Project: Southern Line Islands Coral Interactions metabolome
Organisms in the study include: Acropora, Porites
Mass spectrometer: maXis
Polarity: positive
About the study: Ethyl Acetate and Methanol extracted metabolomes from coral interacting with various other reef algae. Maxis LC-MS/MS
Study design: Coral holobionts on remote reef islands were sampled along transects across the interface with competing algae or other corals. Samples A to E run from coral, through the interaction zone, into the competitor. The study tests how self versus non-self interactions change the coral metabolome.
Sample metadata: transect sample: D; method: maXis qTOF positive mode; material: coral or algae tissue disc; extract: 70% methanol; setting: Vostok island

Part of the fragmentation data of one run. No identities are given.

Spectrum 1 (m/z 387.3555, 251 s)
367.422 [6.3%]
352.970 [5.5%]
350.938 [5.4%]
300.180 [4.5%]
300.142 [5.0%]
283.939 [4.5%]
277.207 [5.2%]
264.207 [4.7%]
261.210 [4.8%]
259.305 [6.1%]
259.184 [4.6%]
256.238 [4.7%]
233.159 [6.8%]
206.179 [10.9%]
205.174 [100.0%]
194.947 [4.6%]
184.132 [5.4%]
178.159 [31.2%]
163.145 [4.9%]
149.056 [5.5%]
127.063 [5.0%]
125.857 [5.0%]

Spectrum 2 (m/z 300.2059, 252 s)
296.203 [80.7%]
285.689 [86.0%]
262.174 [79.0%]
259.180 [80.7%]
240.965 [79.0%]
238.976 [98.2%]
234.237 [87.7%]
234.191 [77.2%]
232.073 [87.7%]
221.217 [80.7%]
211.153 [79.0%]
210.150 [96.5%]
196.146 [86.0%]
184.142 [91.2%]
177.134 [100.0%]
174.040 [77.2%]
170.178 [98.2%]
162.056 [80.7%]
146.175 [96.5%]
144.095 [87.7%]
142.077 [84.2%]
111.099 [91.2%]

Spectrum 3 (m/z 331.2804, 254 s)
331.278 [100.0%]
315.287 [22.2%]
313.992 [15.9%]
294.220 [19.7%]
278.143 [20.5%]
255.159 [19.7%]
243.008 [19.3%]
236.206 [17.2%]
224.945 [22.2%]
216.974 [18.4%]
208.978 [16.7%]
205.976 [19.3%]
194.947 [16.7%]
192.183 [18.0%]
192.097 [19.7%]
144.096 [21.8%]
135.987 [20.1%]
133.138 [20.9%]
130.113 [18.8%]
130.081 [16.7%]
127.144 [19.3%]
123.103 [21.8%]

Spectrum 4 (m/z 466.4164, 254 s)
464.353 [33.6%]
412.368 [46.4%]
337.324 [44.0%]
331.882 [37.6%]
320.315 [36.0%]
319.312 [100.0%]
312.202 [34.4%]
311.194 [34.4%]
295.303 [39.2%]
293.303 [33.6%]
273.070 [39.2%]
258.159 [39.2%]
227.227 [35.2%]
227.189 [40.8%]
223.041 [38.4%]
216.898 [39.2%]
183.161 [37.6%]
175.150 [37.6%]
173.170 [36.8%]
149.143 [34.4%]
143.111 [35.2%]
115.082 [36.8%]

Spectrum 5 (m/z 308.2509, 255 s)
308.250 [100.0%]
278.237 [17.8%]
250.232 [59.6%]
249.229 [27.7%]
248.218 [92.7%]
246.238 [15.5%]
246.199 [16.4%]
235.243 [18.1%]
234.233 [27.9%]
232.216 [28.4%]
220.211 [15.7%]
210.120 [27.0%]
208.212 [57.0%]
208.180 [17.8%]
206.196 [74.2%]
194.158 [17.8%]
176.143 [19.7%]
164.141 [44.4%]
162.130 [22.8%]
151.129 [20.2%]
150.122 [46.9%]
137.111 [66.9%]

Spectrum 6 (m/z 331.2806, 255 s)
287.239 [53.3%]
258.210 [41.1%]
250.884 [51.1%]
245.123 [40.0%]
238.930 [42.2%]
237.977 [43.3%]
234.246 [51.1%]
232.211 [51.1%]
223.160 [42.2%]
215.943 [44.5%]
210.122 [100.0%]
200.147 [50.0%]
182.012 [46.6%]
179.076 [43.3%]
164.141 [47.8%]
158.153 [46.6%]
157.910 [40.0%]
145.135 [47.8%]
141.132 [44.5%]
139.064 [55.5%]
136.110 [45.6%]
136.066 [48.9%]

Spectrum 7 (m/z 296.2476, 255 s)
296.252 [89.3%]
294.231 [91.1%]
274.269 [38.4%]
264.223 [42.8%]
252.982 [36.6%]
250.229 [37.5%]
248.220 [59.8%]
237.220 [43.8%]
236.211 [52.7%]
234.194 [35.7%]
233.138 [48.2%]
226.946 [51.8%]
223.934 [36.6%]
216.101 [49.1%]
204.174 [38.4%]
183.171 [35.7%]
173.049 [35.7%]
150.120 [81.2%]
137.155 [34.8%]
137.113 [100.0%]
123.094 [36.6%]
115.018 [34.8%]

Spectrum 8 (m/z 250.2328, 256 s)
250.232 [38.6%]
235.005 [79.0%]
234.984 [39.5%]
232.986 [42.1%]
216.985 [37.7%]
208.986 [46.5%]
208.213 [51.8%]
207.203 [39.5%]
206.197 [100.0%]
192.918 [47.4%]
192.210 [38.6%]
184.234 [52.6%]
180.982 [41.2%]
180.137 [87.7%]
170.040 [36.8%]
166.120 [45.6%]
156.112 [37.7%]
145.027 [40.4%]
138.118 [42.1%]
136.105 [62.3%]
135.997 [45.6%]
123.091 [61.4%]

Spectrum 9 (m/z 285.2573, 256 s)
285.257 [67.7%]
262.982 [20.5%]
261.995 [19.5%]
244.201 [22.3%]
240.225 [26.8%]
238.207 [20.0%]
226.213 [20.0%]
216.986 [21.8%]
212.191 [29.1%]
212.153 [23.2%]
210.175 [20.0%]
199.173 [30.4%]
198.973 [29.5%]
198.173 [44.6%]
194.949 [29.5%]
185.161 [100.0%]
184.148 [38.2%]
183.142 [34.1%]
162.130 [24.5%]
150.085 [19.1%]
129.034 [21.4%]
123.101 [19.5%]

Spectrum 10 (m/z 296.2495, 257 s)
296.250 [100.0%]
263.227 [29.0%]
254.942 [22.8%]
251.241 [22.3%]
250.238 [22.8%]
248.232 [44.0%]
238.192 [22.8%]
234.944 [22.8%]
234.245 [25.4%]
224.966 [27.5%]
220.219 [47.1%]
213.979 [22.8%]
206.198 [24.9%]
199.140 [23.8%]
195.197 [36.3%]
183.171 [30.1%]
181.138 [24.9%]
178.198 [25.9%]
151.116 [24.4%]
150.127 [53.9%]
135.067 [26.4%]
123.093 [38.3%]

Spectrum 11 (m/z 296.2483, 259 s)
296.251 [75.3%]
294.234 [31.2%]
250.226 [31.7%]
248.213 [33.9%]
242.971 [28.0%]
237.224 [90.9%]
236.215 [100.0%]
234.194 [39.3%]
221.238 [26.9%]
220.178 [50.0%]
209.222 [26.3%]
207.154 [29.0%]
194.195 [93.0%]
183.206 [25.3%]
179.161 [25.8%]
177.937 [25.8%]
175.102 [26.9%]
162.122 [28.5%]
151.123 [29.0%]
150.121 [68.3%]
137.111 [83.3%]
136.102 [25.8%]

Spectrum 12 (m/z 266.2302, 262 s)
266.233 [100.0%]
264.216 [14.6%]
256.171 [16.3%]
252.248 [15.3%]
231.025 [14.3%]
227.123 [19.9%]
223.089 [15.0%]
220.208 [13.3%]
214.169 [15.3%]
209.133 [16.3%]
178.107 [14.0%]
164.960 [13.3%]
161.973 [15.3%]
160.953 [14.0%]
152.104 [16.6%]
147.113 [15.0%]
138.081 [15.3%]
137.110 [19.6%]
128.091 [13.3%]
120.107 [17.6%]
111.032 [17.6%]
110.092 [15.6%]

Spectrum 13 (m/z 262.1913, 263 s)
260.306 [57.8%]
259.883 [40.0%]
249.094 [37.8%]
244.983 [38.9%]
236.997 [47.8%]
236.196 [83.3%]
234.986 [40.0%]
226.967 [81.1%]
220.986 [100.0%]
215.055 [55.6%]
200.975 [43.3%]
200.240 [37.8%]
192.172 [37.8%]
178.163 [43.3%]
177.986 [53.3%]
155.034 [43.3%]
145.128 [54.4%]
134.973 [40.0%]
123.138 [43.3%]
123.105 [55.6%]
116.094 [47.8%]
110.090 [60.0%]

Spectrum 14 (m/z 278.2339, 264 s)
278.230 [100.0%]
265.172 [31.3%]
263.214 [27.6%]
260.233 [33.7%]
253.109 [27.6%]
249.194 [25.8%]
234.240 [26.4%]
216.984 [49.7%]
216.096 [27.6%]
208.219 [33.1%]
206.196 [62.6%]
188.965 [27.0%]
183.072 [31.3%]
183.026 [30.7%]
178.160 [25.8%]
170.997 [65.6%]
164.143 [50.3%]
149.112 [28.2%]
146.918 [31.3%]
123.093 [56.4%]
110.086 [28.2%]
95.079 [28.2%]

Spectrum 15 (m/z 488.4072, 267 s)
488.400 [100.0%]
470.377 [25.6%]
464.958 [25.6%]
446.976 [28.2%]
432.298 [28.9%]
420.306 [25.6%]
389.170 [32.7%]
387.859 [28.9%]
381.107 [32.1%]
380.443 [25.0%]
373.314 [32.7%]
350.271 [32.7%]
345.197 [26.3%]
310.222 [27.6%]
304.986 [25.6%]
297.273 [25.0%]
267.237 [28.2%]
263.169 [29.5%]
233.223 [25.6%]
217.092 [30.8%]
217.027 [25.6%]
175.134 [32.7%]

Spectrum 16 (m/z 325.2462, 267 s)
323.329 [21.4%]
299.250 [21.9%]
283.969 [22.3%]
267.235 [27.0%]
266.233 [100.0%]
265.217 [28.4%]
264.252 [30.7%]
249.221 [47.4%]
248.254 [47.4%]
248.214 [28.8%]
247.241 [21.4%]
220.214 [20.9%]
217.990 [22.3%]
211.136 [22.8%]
210.962 [22.3%]
208.212 [36.7%]
207.200 [21.9%]
195.127 [21.4%]
137.111 [20.5%]
137.094 [31.2%]
123.094 [22.3%]
96.106 [23.3%]

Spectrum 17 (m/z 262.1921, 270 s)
260.220 [75.4%]
246.028 [61.4%]
246.006 [63.1%]
239.004 [61.4%]
237.916 [64.9%]
237.002 [73.7%]
235.985 [70.2%]
233.135 [71.9%]
226.167 [98.2%]
206.196 [73.7%]
205.168 [70.2%]
202.984 [87.7%]
200.965 [77.2%]
195.133 [80.7%]
192.175 [63.1%]
181.945 [86.0%]
164.958 [70.2%]
156.981 [82.5%]
156.097 [86.0%]
139.066 [100.0%]
139.024 [68.4%]
123.101 [100.0%]

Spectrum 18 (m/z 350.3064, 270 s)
308.968 [45.3%]
294.268 [40.6%]
292.250 [89.6%]
288.265 [50.0%]
274.271 [62.3%]
274.237 [72.7%]
272.229 [42.5%]
255.209 [36.8%]
250.197 [44.3%]
245.220 [36.8%]
234.234 [100.0%]
208.216 [37.7%]
207.949 [57.6%]
195.144 [50.0%]
194.958 [37.7%]
185.149 [42.5%]
171.158 [47.2%]
163.125 [47.2%]
150.124 [54.7%]
136.936 [50.0%]
130.081 [39.6%]
109.077 [41.5%]

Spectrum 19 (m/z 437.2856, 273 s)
401.194 [100.0%]
364.217 [87.5%]
347.127 [73.2%]
343.901 [67.9%]
340.943 [91.1%]
324.260 [87.5%]
311.756 [82.1%]
308.971 [75.0%]
304.196 [85.7%]
288.704 [96.4%]
287.178 [75.0%]
266.197 [67.9%]
261.258 [82.1%]
248.224 [91.1%]
232.130 [85.7%]
215.219 [71.4%]
210.179 [89.3%]
170.118 [89.3%]
153.082 [71.4%]
129.129 [67.9%]
97.074 [91.1%]
74.039 [87.5%]

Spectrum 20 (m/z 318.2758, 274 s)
318.272 [100.0%]
310.920 [31.2%]
310.212 [21.9%]
294.216 [24.0%]
274.276 [26.6%]
267.127 [21.9%]
263.198 [22.4%]
260.267 [27.6%]
258.947 [28.1%]
255.248 [27.1%]
246.206 [25.5%]
194.122 [47.9%]
191.238 [21.4%]
181.111 [43.2%]
178.163 [22.4%]
150.121 [43.2%]
144.111 [22.9%]
142.049 [23.4%]
137.112 [45.3%]
136.103 [22.4%]
127.139 [22.4%]
121.128 [26.6%]

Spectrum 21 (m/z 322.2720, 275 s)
320.283 [24.0%]
267.235 [28.0%]
266.234 [69.9%]
265.220 [28.8%]
264.215 [72.9%]
249.260 [22.3%]
248.259 [35.4%]
248.218 [67.7%]
247.205 [24.5%]
246.235 [80.8%]
246.201 [100.0%]
220.213 [24.9%]
215.131 [22.7%]
208.216 [26.6%]
206.197 [32.3%]
181.108 [30.1%]
176.150 [21.8%]
162.127 [25.8%]
131.116 [26.2%]
124.103 [23.6%]
123.094 [21.4%]
121.117 [24.0%]

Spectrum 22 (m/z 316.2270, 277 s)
306.946 [54.2%]
283.174 [40.4%]
260.259 [100.0%]
253.178 [41.3%]
253.125 [39.5%]
244.189 [38.5%]
232.974 [45.9%]
225.943 [61.5%]
202.140 [44.9%]
194.124 [46.8%]
188.050 [54.2%]
186.174 [39.5%]
181.116 [44.0%]
164.141 [63.3%]
164.108 [43.1%]
157.011 [47.7%]
156.124 [45.9%]
151.158 [40.4%]
151.131 [44.0%]
138.827 [38.5%]
123.092 [46.8%]
94.064 [49.5%]

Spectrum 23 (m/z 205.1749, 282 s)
194.097 [38.9%]
175.026 [34.4%]
164.131 [36.7%]
160.116 [44.4%]
148.980 [100.0%]
146.995 [37.8%]
142.087 [50.0%]
138.996 [28.9%]
136.108 [43.3%]
134.100 [31.1%]
124.037 [35.5%]
123.093 [51.1%]
119.114 [31.1%]
116.960 [43.3%]
102.998 [40.0%]
100.026 [36.7%]
98.030 [40.0%]
95.909 [50.0%]
86.968 [32.2%]

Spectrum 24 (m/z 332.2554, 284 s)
326.213 [65.0%]
316.324 [68.3%]
306.284 [83.3%]
298.695 [61.6%]
288.218 [63.3%]
274.242 [100.0%]
260.255 [80.0%]
237.925 [93.3%]
234.267 [68.3%]
234.236 [86.6%]
233.226 [81.6%]
232.215 [65.0%]
208.150 [66.6%]
201.100 [68.3%]
192.125 [75.0%]
188.148 [61.6%]
164.140 [83.3%]
150.124 [68.3%]
137.108 [61.6%]
125.163 [75.0%]
120.109 [91.6%]
110.096 [80.0%]

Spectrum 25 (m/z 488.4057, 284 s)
488.407 [100.0%]
470.400 [12.5%]
454.362 [9.5%]
431.942 [9.1%]
413.352 [19.7%]
400.150 [10.8%]
364.950 [10.8%]
364.137 [9.1%]
337.095 [8.3%]
330.889 [10.0%]
302.190 [9.5%]
298.778 [10.2%]
267.237 [8.5%]
236.187 [9.8%]
235.179 [9.3%]
227.216 [8.9%]
224.113 [8.3%]
217.086 [9.3%]
193.125 [8.9%]
181.108 [8.7%]
111.126 [12.7%]
98.079 [8.9%]

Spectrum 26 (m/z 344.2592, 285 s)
318.306 [21.1%]
293.186 [30.9%]
292.968 [23.4%]
290.971 [24.0%]
248.259 [25.7%]
247.237 [37.1%]
246.234 [100.0%]
246.037 [30.9%]
232.221 [22.9%]
217.089 [26.3%]
216.983 [29.2%]
216.183 [20.6%]
187.142 [22.9%]
185.065 [23.4%]
159.075 [25.1%]
156.074 [26.3%]
147.111 [21.1%]
135.065 [23.4%]
126.081 [21.7%]
123.090 [27.4%]
104.086 [28.0%]
98.026 [24.0%]

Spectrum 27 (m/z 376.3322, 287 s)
376.333 [35.2%]
356.960 [24.4%]
344.298 [20.9%]
321.385 [21.7%]
319.279 [40.4%]
318.278 [100.0%]
310.948 [20.9%]
301.264 [20.9%]
300.293 [43.5%]
300.264 [82.2%]
291.969 [22.6%]
280.975 [23.0%]
267.107 [21.7%]
264.955 [21.7%]
247.222 [22.2%]
234.238 [22.6%]
218.202 [21.3%]
195.102 [23.0%]
164.955 [23.0%]
144.132 [22.6%]
136.108 [21.3%]
123.105 [22.6%]

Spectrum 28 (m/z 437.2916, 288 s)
437.286 [100.0%]
435.217 [22.8%]
427.227 [18.7%]
422.321 [21.5%]
397.324 [19.2%]
395.292 [18.7%]
393.177 [25.1%]
381.924 [18.7%]
360.939 [18.3%]
353.984 [19.6%]
336.971 [19.6%]
306.914 [17.8%]
304.225 [17.8%]
296.217 [20.1%]
289.923 [24.7%]
279.216 [21.5%]
224.163 [17.8%]
188.911 [24.7%]
182.125 [18.3%]
174.022 [21.0%]
124.077 [23.3%]
120.105 [19.6%]

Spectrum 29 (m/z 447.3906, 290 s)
447.392 [100.0%]
445.336 [7.0%]
407.339 [9.3%]
372.249 [7.0%]
370.447 [6.7%]
361.809 [7.5%]
358.270 [7.0%]
335.277 [6.9%]
315.058 [8.0%]
306.984 [10.1%]
275.203 [6.9%]
260.265 [6.7%]
248.962 [9.0%]
234.234 [7.4%]
218.107 [6.4%]
180.038 [7.4%]
169.143 [6.4%]
165.157 [7.0%]
157.113 [8.8%]
140.172 [6.6%]
110.098 [6.6%]
68.033 [7.2%]

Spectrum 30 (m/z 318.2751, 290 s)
318.274 [100.0%]
294.209 [19.4%]
274.137 [16.6%]
232.804 [17.4%]
214.924 [17.4%]
208.138 [22.5%]
206.193 [19.8%]
196.132 [17.4%]
195.128 [17.8%]
194.127 [37.2%]
182.114 [22.9%]
181.113 [26.1%]
180.139 [20.2%]
161.116 [19.4%]
159.108 [17.0%]
154.158 [17.4%]
152.116 [21.7%]
150.121 [30.4%]
131.068 [20.2%]
123.093 [26.1%]
110.077 [17.0%]
108.069 [17.8%]

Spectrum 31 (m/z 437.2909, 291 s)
437.288 [100.0%]
408.902 [19.5%]
394.940 [23.4%]
364.931 [24.9%]
361.286 [26.8%]
353.269 [21.0%]
353.037 [17.6%]
342.190 [21.5%]
332.281 [21.5%]
326.994 [19.5%]
321.178 [21.9%]
319.305 [23.9%]
305.191 [24.4%]
263.179 [17.6%]
258.198 [19.5%]
213.214 [22.9%]
193.169 [21.5%]
184.138 [28.8%]
176.073 [20.5%]
131.109 [17.6%]
128.068 [19.5%]
96.090 [21.9%]

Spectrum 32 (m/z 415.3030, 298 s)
413.309 [21.1%]
387.303 [21.7%]
385.374 [23.9%]
373.045 [30.6%]
365.171 [23.3%]
315.213 [23.9%]
279.169 [24.4%]
272.206 [21.1%]
262.811 [22.2%]
234.234 [25.0%]
232.221 [21.7%]
215.116 [21.7%]
205.091 [23.9%]
200.187 [22.2%]
195.119 [32.2%]
186.171 [23.3%]
151.067 [27.2%]
140.169 [24.4%]
140.096 [26.1%]
136.148 [23.9%]
119.110 [100.0%]
98.087 [22.8%]

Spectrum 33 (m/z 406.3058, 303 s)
345.260 [34.9%]
313.202 [32.2%]
311.232 [35.5%]
304.215 [63.1%]
303.219 [100.0%]
301.927 [31.6%]
299.959 [35.5%]
283.188 [29.6%]
275.181 [77.0%]
270.242 [34.2%]
269.223 [31.6%]
268.090 [40.1%]
244.220 [31.6%]
237.155 [29.6%]
231.173 [41.5%]
177.083 [48.7%]
164.953 [38.8%]
133.082 [36.8%]
131.116 [34.2%]
131.100 [36.2%]
114.081 [30.3%]
106.088 [32.9%]

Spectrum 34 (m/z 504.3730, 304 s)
504.370 [100.0%]
489.220 [17.2%]
486.356 [31.3%]
454.349 [19.3%]
437.279 [18.0%]
436.917 [18.5%]
435.046 [18.5%]
433.338 [18.9%]
412.112 [18.9%]
409.127 [18.9%]
384.691 [20.6%]
375.305 [19.3%]
370.941 [17.6%]
355.394 [18.9%]
338.331 [19.3%]
329.070 [18.9%]
325.940 [18.5%]
273.972 [18.9%]
243.117 [22.3%]
228.132 [17.6%]
154.126 [18.0%]
142.139 [18.5%]

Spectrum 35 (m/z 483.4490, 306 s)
481.344 [16.7%]
468.325 [17.4%]
451.338 [16.3%]
433.852 [15.2%]
424.307 [18.8%]
422.435 [19.2%]
417.683 [22.7%]
413.367 [33.0%]
412.455 [17.4%]
412.371 [100.0%]
374.704 [19.2%]
356.220 [16.3%]
337.323 [34.4%]
271.248 [17.4%]
258.172 [17.4%]
245.241 [16.7%]
227.189 [15.6%]
191.163 [20.6%]
188.151 [15.2%]
177.110 [24.1%]
117.111 [17.7%]
111.099 [16.0%]

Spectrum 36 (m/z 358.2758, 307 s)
302.273 [45.3%]
299.959 [52.8%]
299.694 [43.4%]
286.207 [51.9%]
269.268 [49.0%]
260.257 [100.0%]
257.948 [54.7%]
246.239 [52.8%]
238.160 [41.5%]
236.224 [54.7%]
221.966 [50.9%]
221.161 [49.0%]
215.227 [48.1%]
205.202 [56.6%]
182.122 [43.4%]
165.060 [56.6%]
161.125 [42.5%]
159.130 [56.6%]
136.105 [44.3%]
136.071 [40.6%]
123.091 [48.1%]
122.085 [41.5%]

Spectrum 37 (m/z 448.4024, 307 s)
438.207 [57.7%]
412.376 [100.0%]
408.346 [65.4%]
382.823 [68.0%]
356.937 [64.1%]
345.342 [66.7%]
337.340 [71.8%]
331.258 [61.5%]
304.284 [57.7%]
295.087 [57.7%]
289.198 [68.0%]
268.978 [73.1%]
263.166 [68.0%]
239.229 [57.7%]
223.189 [56.4%]
199.126 [55.1%]
190.916 [57.7%]
158.995 [65.4%]
157.103 [73.1%]
149.129 [97.4%]
144.118 [78.2%]
109.098 [60.3%]

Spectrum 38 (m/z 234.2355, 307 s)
234.237 [35.7%]
214.102 [17.0%]
208.138 [15.4%]
193.175 [14.8%]
191.990 [17.4%]
190.166 [19.3%]
178.163 [14.5%]
164.145 [14.8%]
152.079 [13.5%]
150.122 [23.2%]
148.109 [14.8%]
137.113 [15.1%]
136.104 [100.0%]
133.115 [17.4%]
132.971 [15.4%]
128.133 [16.1%]
125.054 [14.5%]
124.099 [17.0%]
123.093 [97.4%]
107.107 [15.1%]
105.983 [13.8%]
85.957 [13.2%]

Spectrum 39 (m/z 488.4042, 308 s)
488.404 [100.0%]
471.391 [6.3%]
470.399 [18.1%]
459.421 [3.6%]
456.392 [3.0%]
429.130 [3.2%]
427.132 [2.9%]
413.357 [8.8%]
370.305 [3.4%]
369.314 [2.8%]
365.312 [3.0%]
337.324 [2.8%]
331.306 [2.7%]
300.294 [2.7%]
275.193 [2.7%]
274.249 [3.0%]
248.161 [3.5%]
241.209 [2.8%]
198.170 [3.8%]
167.061 [2.7%]
160.164 [3.4%]
129.102 [3.2%]

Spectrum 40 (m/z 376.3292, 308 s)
376.332 [60.6%]
344.293 [19.1%]
319.732 [11.0%]
318.274 [100.0%]
301.302 [17.8%]
301.262 [27.0%]
300.296 [56.0%]
300.264 [37.4%]
300.152 [9.8%]
297.925 [10.0%]
272.256 [11.8%]
261.257 [10.2%]
260.261 [23.4%]
242.209 [11.0%]
234.235 [14.9%]
217.074 [11.2%]
168.099 [9.8%]
161.115 [11.2%]
136.107 [13.9%]
124.161 [10.0%]
124.097 [9.8%]
109.072 [11.2%]

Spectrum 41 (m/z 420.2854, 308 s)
418.334 [42.5%]
376.289 [47.1%]
374.269 [33.3%]
373.349 [32.7%]
368.194 [35.3%]
361.241 [49.7%]
327.242 [35.9%]
319.956 [34.6%]
317.243 [100.0%]
305.228 [53.6%]
304.138 [32.7%]
260.267 [36.6%]
233.126 [48.4%]
209.142 [38.6%]
205.123 [32.7%]
199.101 [40.5%]
186.087 [32.7%]
154.074 [34.0%]
140.087 [34.0%]
132.107 [34.6%]
131.102 [31.4%]
78.953 [57.5%]

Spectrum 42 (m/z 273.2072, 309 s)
262.195 [62.9%]
253.286 [62.9%]
253.190 [62.9%]
244.181 [100.0%]
243.791 [81.5%]
236.172 [62.9%]
231.187 [70.4%]
226.171 [70.4%]
225.166 [82.7%]
210.090 [65.4%]
206.139 [87.6%]
204.156 [62.9%]
198.980 [64.2%]
198.147 [67.9%]
195.152 [76.6%]
188.129 [62.9%]
178.028 [72.9%]
147.142 [70.4%]
142.156 [70.4%]
114.006 [85.2%]

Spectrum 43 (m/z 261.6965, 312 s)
244.181 [94.6%]
207.160 [45.1%]
196.174 [47.8%]
186.115 [45.1%]
180.121 [49.5%]
173.169 [50.5%]
169.110 [49.5%]
168.138 [46.0%]
160.116 [51.4%]
155.123 [47.8%]
150.095 [49.5%]
136.101 [100.0%]
135.145 [45.1%]
133.127 [51.4%]
125.159 [47.8%]
124.101 [47.8%]
105.089 [74.8%]

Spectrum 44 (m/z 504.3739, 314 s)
504.372 [100.0%]
502.569 [31.8%]
459.353 [25.3%]
456.907 [22.4%]
443.276 [21.8%]
438.895 [25.3%]
437.300 [25.3%]
433.292 [24.7%]
430.413 [30.0%]
419.315 [26.5%]
412.334 [25.9%]
409.651 [32.9%]
407.354 [24.7%]
364.278 [23.5%]
356.922 [26.5%]
354.756 [23.5%]
344.750 [28.8%]
299.680 [20.6%]
223.169 [21.2%]
200.161 [27.1%]
181.146 [20.6%]
111.141 [38.2%]

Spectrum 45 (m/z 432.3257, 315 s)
398.281 [47.9%]
394.200 [70.4%]
354.989 [57.1%]
330.244 [72.4%]
329.239 [100.0%]
301.278 [54.1%]
275.183 [93.9%]
261.268 [50.0%]
220.211 [60.2%]
213.226 [53.1%]
210.145 [65.3%]
206.199 [67.3%]
205.799 [49.0%]
205.204 [68.4%]
189.088 [52.0%]
152.153 [46.9%]
145.135 [47.9%]
139.061 [58.2%]
138.166 [52.0%]
127.059 [51.0%]
112.100 [47.9%]
103.083 [60.2%]

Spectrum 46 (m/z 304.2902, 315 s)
304.289 [94.1%]
260.259 [32.3%]
246.962 [34.7%]
235.240 [25.9%]
231.964 [34.1%]
220.211 [27.1%]
205.962 [26.5%]
195.127 [28.8%]
191.924 [28.2%]
190.160 [25.9%]
180.139 [65.9%]
180.101 [52.3%]
165.004 [27.1%]
155.121 [26.5%]
152.097 [48.2%]
151.048 [25.9%]
150.122 [51.2%]
136.102 [100.0%]
124.101 [72.4%]
123.093 [40.0%]
122.084 [24.7%]
117.090 [29.4%]

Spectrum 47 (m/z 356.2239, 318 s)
351.215 [65.2%]
333.279 [68.1%]
319.710 [65.2%]
302.938 [66.7%]
277.191 [73.9%]
275.181 [63.8%]
267.302 [66.7%]
264.951 [66.7%]
256.223 [76.8%]
243.179 [68.1%]
228.105 [72.5%]
219.096 [76.8%]
212.149 [66.7%]
194.141 [100.0%]
185.173 [63.8%]
165.078 [97.1%]
164.064 [71.0%]
162.051 [65.2%]
156.067 [68.1%]
131.025 [75.4%]
128.105 [62.3%]
101.084 [76.8%]

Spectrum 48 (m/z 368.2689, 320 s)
334.946 [28.4%]
329.282 [51.4%]
306.308 [42.6%]
293.247 [28.4%]
274.272 [28.4%]
269.190 [29.1%]
257.245 [32.4%]
249.128 [28.4%]
242.156 [33.1%]
238.157 [30.4%]
237.154 [100.0%]
220.148 [33.8%]
219.140 [30.4%]
209.156 [30.4%]
208.158 [35.1%]
190.166 [36.5%]
184.110 [83.8%]
183.105 [81.7%]
181.106 [31.8%]
178.160 [35.8%]
178.089 [30.4%]
111.000 [31.1%]

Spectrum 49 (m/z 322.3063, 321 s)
322.305 [30.5%]
292.254 [7.8%]
264.253 [11.1%]
248.257 [4.7%]
245.203 [3.9%]
236.250 [5.6%]
222.230 [13.4%]
220.067 [3.9%]
212.097 [4.0%]
209.214 [25.6%]
208.214 [100.0%]
201.118 [5.9%]
192.175 [6.3%]
181.157 [4.0%]
178.163 [4.3%]
139.127 [3.9%]
136.101 [10.2%]
133.129 [3.8%]
128.082 [4.3%]
124.119 [3.8%]
124.099 [4.7%]
123.091 [10.1%]

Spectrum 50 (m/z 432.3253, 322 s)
430.368 [11.3%]
402.982 [13.0%]
362.271 [11.0%]
330.241 [27.0%]
329.238 [100.0%]
326.947 [12.3%]
312.906 [11.0%]
311.222 [14.7%]
287.188 [11.0%]
268.025 [11.5%]
250.009 [14.2%]
244.220 [11.3%]
231.179 [11.5%]
226.129 [13.2%]
218.105 [12.7%]
209.162 [13.5%]
205.143 [11.8%]
187.071 [12.3%]
182.146 [11.0%]
135.144 [13.2%]
129.088 [12.7%]
107.112 [15.2%]

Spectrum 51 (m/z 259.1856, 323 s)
195.136 [36.9%]
193.911 [41.0%]
193.183 [39.4%]
190.108 [50.0%]
171.038 [38.5%]
162.168 [40.2%]
156.943 [44.3%]
152.089 [49.2%]
151.132 [44.3%]
137.111 [37.7%]
136.103 [100.0%]
136.085 [45.9%]
135.850 [41.8%]
134.121 [41.0%]
129.095 [36.9%]
123.094 [36.1%]
121.124 [38.5%]
114.060 [36.1%]
107.043 [36.9%]
105.952 [43.4%]
98.996 [37.7%]
52.009 [44.3%]

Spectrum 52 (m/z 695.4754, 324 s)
695.482 [100.0%]
693.432 [32.3%]
616.871 [37.0%]
605.049 [36.2%]
560.231 [34.6%]
538.385 [33.1%]
534.177 [33.9%]
533.924 [33.1%]
486.455 [33.9%]
467.395 [33.1%]
438.284 [48.0%]
423.061 [37.0%]
417.459 [40.2%]
384.295 [48.8%]
372.749 [40.9%]
350.297 [34.6%]
341.226 [32.3%]
326.951 [36.2%]
282.244 [33.1%]
228.154 [31.5%]
135.033 [37.0%]
126.082 [41.7%]

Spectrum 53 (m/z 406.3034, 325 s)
404.333 [20.1%]
387.213 [24.5%]
365.270 [17.6%]
362.305 [24.5%]
329.206 [23.6%]
318.977 [16.7%]
304.220 [26.7%]
303.217 [100.0%]
296.258 [31.1%]
285.202 [37.4%]
270.265 [15.7%]
244.221 [19.2%]
219.106 [17.0%]
218.200 [24.5%]
209.143 [54.7%]
191.103 [15.4%]
187.069 [31.1%]
185.113 [19.8%]
171.119 [15.4%]
127.061 [20.8%]
127.058 [28.0%]
121.101 [15.4%]

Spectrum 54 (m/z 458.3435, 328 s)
415.364 [46.9%]
415.325 [36.2%]
414.329 [77.7%]
355.265 [100.0%]
353.245 [36.2%]
335.215 [36.9%]
296.268 [41.5%]
286.187 [53.9%]
259.222 [43.1%]
242.153 [37.7%]
231.112 [46.1%]
203.101 [36.2%]
201.083 [37.7%]
191.092 [39.2%]
179.102 [40.8%]
165.116 [38.5%]
143.009 [36.9%]
124.046 [36.9%]
121.095 [36.9%]
119.110 [37.7%]
113.044 [40.8%]
103.075 [39.2%]

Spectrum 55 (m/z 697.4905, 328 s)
697.488 [91.1%]
695.599 [21.0%]
695.483 [100.0%]
657.294 [17.9%]
624.836 [18.3%]
621.755 [25.0%]
618.741 [20.1%]
578.707 [25.4%]
538.953 [17.9%]
525.330 [21.0%]
453.260 [16.5%]
441.330 [17.4%]
437.279 [17.4%]
305.198 [17.9%]
291.056 [17.0%]
255.235 [17.0%]
244.251 [20.1%]
212.146 [17.9%]
197.201 [17.9%]
172.165 [22.3%]
166.077 [17.0%]
133.124 [17.0%]

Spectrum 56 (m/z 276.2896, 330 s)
276.290 [24.2%]
234.997 [13.3%]
216.989 [24.9%]
206.197 [100.0%]
200.959 [10.1%]
198.968 [12.5%]
181.950 [8.9%]
161.139 [14.7%]
159.143 [9.9%]
156.127 [8.9%]
145.095 [9.7%]
138.089 [12.1%]
137.112 [8.9%]
136.102 [14.7%]
133.122 [9.7%]
124.103 [8.7%]
123.116 [11.5%]
123.094 [16.2%]
116.956 [10.3%]
108.058 [8.7%]
105.924 [9.5%]
91.077 [12.1%]

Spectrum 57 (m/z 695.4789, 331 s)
695.475 [100.0%]
657.968 [13.0%]
650.413 [15.6%]
603.879 [13.6%]
584.270 [11.4%]
580.250 [12.7%]
567.941 [15.9%]
535.383 [11.4%]
504.616 [15.6%]
496.698 [11.7%]
489.718 [14.3%]
454.273 [13.0%]
437.281 [40.3%]
433.164 [15.9%]
429.196 [11.4%]
418.122 [11.7%]
406.956 [13.6%]
393.225 [12.4%]
365.202 [15.2%]
356.734 [13.6%]
241.221 [16.8%]
196.082 [18.4%]

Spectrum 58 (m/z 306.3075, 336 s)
306.306 [41.1%]
288.285 [24.0%]
281.155 [29.2%]
275.209 [27.4%]
272.259 [25.1%]
260.257 [29.2%]
257.207 [26.3%]
236.993 [26.3%]
236.245 [25.1%]
234.236 [100.0%]
212.915 [25.1%]
207.206 [23.4%]
195.175 [26.3%]
182.934 [28.0%]
180.070 [22.3%]
150.120 [29.7%]
149.040 [28.6%]
147.101 [23.4%]
127.074 [23.4%]
121.088 [23.4%]
117.081 [22.9%]
98.075 [26.3%]

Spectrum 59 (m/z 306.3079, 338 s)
306.307 [58.8%]
261.200 [9.3%]
257.175 [10.5%]
240.221 [8.6%]
239.983 [12.1%]
235.236 [16.5%]
234.932 [9.7%]
234.236 [100.0%]
195.188 [9.5%]
194.197 [8.6%]
188.063 [8.6%]
180.137 [8.2%]
178.155 [8.4%]
169.011 [9.9%]
166.162 [10.9%]
165.055 [8.2%]
162.082 [8.2%]
150.124 [8.9%]
137.116 [8.4%]
136.105 [11.1%]
130.097 [8.4%]
123.089 [9.1%]

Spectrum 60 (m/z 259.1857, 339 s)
234.994 [100.0%]
216.971 [57.9%]
205.060 [69.7%]
202.087 [52.6%]
188.143 [54.0%]
186.963 [54.0%]
186.171 [69.7%]
173.119 [61.9%]
165.032 [67.1%]
164.963 [69.7%]
162.129 [57.9%]
160.150 [56.6%]
159.156 [65.8%]
147.134 [57.9%]
136.101 [54.0%]
133.113 [57.9%]
123.095 [72.4%]
120.977 [81.6%]
119.112 [65.8%]
116.954 [77.6%]
103.926 [71.0%]
103.071 [51.3%]

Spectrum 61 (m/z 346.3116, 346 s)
346.314 [100.0%]
302.272 [32.0%]
293.114 [20.5%]
260.252 [32.4%]
247.241 [29.1%]
246.234 [73.8%]
229.242 [28.3%]
217.127 [20.5%]
175.184 [21.3%]
175.092 [21.7%]
164.142 [21.3%]
162.143 [19.7%]
161.166 [24.2%]
157.111 [44.3%]
153.058 [20.5%]
150.129 [22.9%]
136.101 [20.5%]
131.114 [34.4%]
122.086 [34.4%]
109.074 [39.7%]
107.105 [31.2%]
103.079 [22.1%]

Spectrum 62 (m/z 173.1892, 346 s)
157.001 [84.6%]
155.029 [84.6%]
142.165 [28.2%]
142.089 [100.0%]
138.986 [89.7%]
128.086 [51.3%]
116.956 [89.7%]
106.125 [74.4%]
99.022 [84.6%]

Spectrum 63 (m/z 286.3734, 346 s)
271.333 [34.6%]
237.130 [34.6%]
220.942 [42.3%]
208.981 [35.4%]
192.989 [36.2%]
186.128 [33.8%]
181.122 [33.1%]
180.127 [34.6%]
169.125 [33.8%]
155.121 [37.7%]
154.109 [33.8%]
147.147 [36.2%]
147.094 [33.1%]
144.116 [35.4%]
143.102 [32.3%]
142.096 [83.1%]
137.118 [35.4%]
131.102 [35.4%]
130.094 [33.8%]
129.098 [36.9%]
128.088 [36.9%]
115.074 [100.0%]
